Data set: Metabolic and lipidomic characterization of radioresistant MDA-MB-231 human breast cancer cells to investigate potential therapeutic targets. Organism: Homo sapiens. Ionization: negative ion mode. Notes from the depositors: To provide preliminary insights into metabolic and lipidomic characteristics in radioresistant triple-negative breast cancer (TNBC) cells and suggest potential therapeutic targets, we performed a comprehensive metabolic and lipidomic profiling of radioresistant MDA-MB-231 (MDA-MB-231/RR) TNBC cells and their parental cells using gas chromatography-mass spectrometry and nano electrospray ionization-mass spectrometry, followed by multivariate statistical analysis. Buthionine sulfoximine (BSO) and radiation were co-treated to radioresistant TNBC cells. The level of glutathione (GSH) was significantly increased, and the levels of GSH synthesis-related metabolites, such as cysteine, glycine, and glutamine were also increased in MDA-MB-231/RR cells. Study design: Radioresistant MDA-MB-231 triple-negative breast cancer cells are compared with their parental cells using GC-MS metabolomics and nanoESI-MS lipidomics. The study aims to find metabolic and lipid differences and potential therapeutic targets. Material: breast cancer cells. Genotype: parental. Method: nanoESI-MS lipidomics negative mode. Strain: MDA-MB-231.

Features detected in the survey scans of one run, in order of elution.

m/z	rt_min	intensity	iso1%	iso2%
640.1	0.50	3.3e3	-	-
597.9	0.50	2.8e3	-	-
721.6	0.50	2.5e3	-	-
863.6	0.50	5.7e3	-	-
612.0	0.50	4.6e3	-	-
550.1	0.50	3.7e3	-	-
722.5	0.50	2.6e3	-	-
553.2	0.50	2.6e3	-	-
1012.5	0.50	2.5e3	-	-
506.8	0.50	2.4e3	-	-
578.0	0.50	5.4e3	-	-
617.2	0.50	3.5e3	-	-
1040.5	0.50	3.1e3	-	-
631.1	0.50	2.9e3	-	-
507.0	0.50	2.5e3	-	-
636.1	0.50	2.4e3	-	-
584.0	0.50	6.4e3	-	-
836.5	0.50	4.4e3	64	-
1064.8	0.50	2.9e3	-	-
804.4	0.50	2.8e3	-	-
831.2	0.50	2.7e3	-	-
750.5	0.50	2.5e3	-	-
568.4	0.51	4.8e3	42	-
592.4	0.51	4.1e3	-	-
775.6	0.51	3.2e3	-	-
806.4	0.51	2.8e3	-	-
512.2	0.51	2.6e3	-	-
805.2	0.51	2.4e3	-	-
641.8	0.51	2.4e3	-	-
759.2	0.51	4.1e3	-	-
834.4	0.51	3.4e3	-	-
883.5	0.51	2.6e3	-	-
556.3	0.51	2.5e3	-	-
1036.7	0.51	2.4e3	-	-
539.5	0.51	4.5e3	-	-
557.3	0.51	3.9e3	-	-
719.6	0.51	3.4e3	-	-
746.6	0.51	2.8e3	-	-
623.3	0.51	2.5e3	-	-
857.5	0.51	2.3e3	-	-
592.2	0.51	5.3e3	-	-
511.1	0.51	5.1e3	-	-
790.4	0.51	4.3e3	-	-
569.3	0.51	2.7e3	-	-
556.4	0.51	2.6e3	-	-
1038.0	0.51	2.5e3	-	-
616.1	0.51	6.4e3	-	-
888.6	0.51	3.9e3	-	-
632.4	0.51	3.0e3	-	-
831.4	0.51	3.0e3	-	-
613.6	0.51	2.6e3	-	-
548.9	0.51	2.4e3	-	-
790.4	0.52	5.0e3	55	-
591.1	0.52	3.8e3	-	-
600.1	0.52	3.5e3	-	-
593.1	0.52	3.4e3	-	-
835.0	0.52	3.0e3	-	-
1038.4	0.52	2.9e3	-	-
766.4	0.52	2.8e3	-	-
1041.4	0.52	2.7e3	-	-
762.7	0.52	2.5e3	-	-
509.2	0.52	5.3e3	-	-
538.1	0.52	5.0e3	-	-
831.5	0.52	3.0e3	-	-
838.5	0.52	2.8e3	-	-
911.6	0.52	2.3e3	-	-
1087.8	0.52	2.3e3	-	-
633.5	0.52	2.3e3	-	-
718.6	0.52	4.6e3	-	-
616.4	0.52	4.1e3	-	-
757.5	0.52	2.7e3	-	-
624.4	0.52	2.4e3	-	-
581.2	0.52	3.7e3	-	-
611.6	0.52	3.5e3	-	-
534.2	0.52	3.3e3	-	-
639.8	0.52	3.3e3	-	-
630.1	0.52	2.7e3	-	-
591.2	0.53	4.1e3	-	-
805.6	0.53	4.1e3	-	-
642.1	0.53	2.7e3	-	-
596.2	0.53	5.8e3	-	-
595.1	0.53	5.4e3	-	-
759.5	0.53	4.2e3	-	-
783.9	0.53	3.8e3	-	-
579.5	0.53	3.1e3	-	-
844.5	0.53	2.8e3	-	-
549.7	0.53	2.7e3	-	-
510.5	0.53	2.7e3	-	-
666.4	0.53	2.3e3	-	-
585.7	0.53	6.4e3	-	-
809.5	0.53	3.8e3	-	-
809.8	0.53	3.7e3	-	-
889.7	0.53	3.3e3	-	-
1068.9	0.53	2.7e3	-	-
1036.0	0.53	2.6e3	80	-
1042.1	0.53	2.6e3	53	-
859.6	0.53	2.3e3	-	-
539.0	0.53	6.4e3	54	-
632.9	0.53	3.0e3	-	-
766.6	0.53	2.8e3	56	-
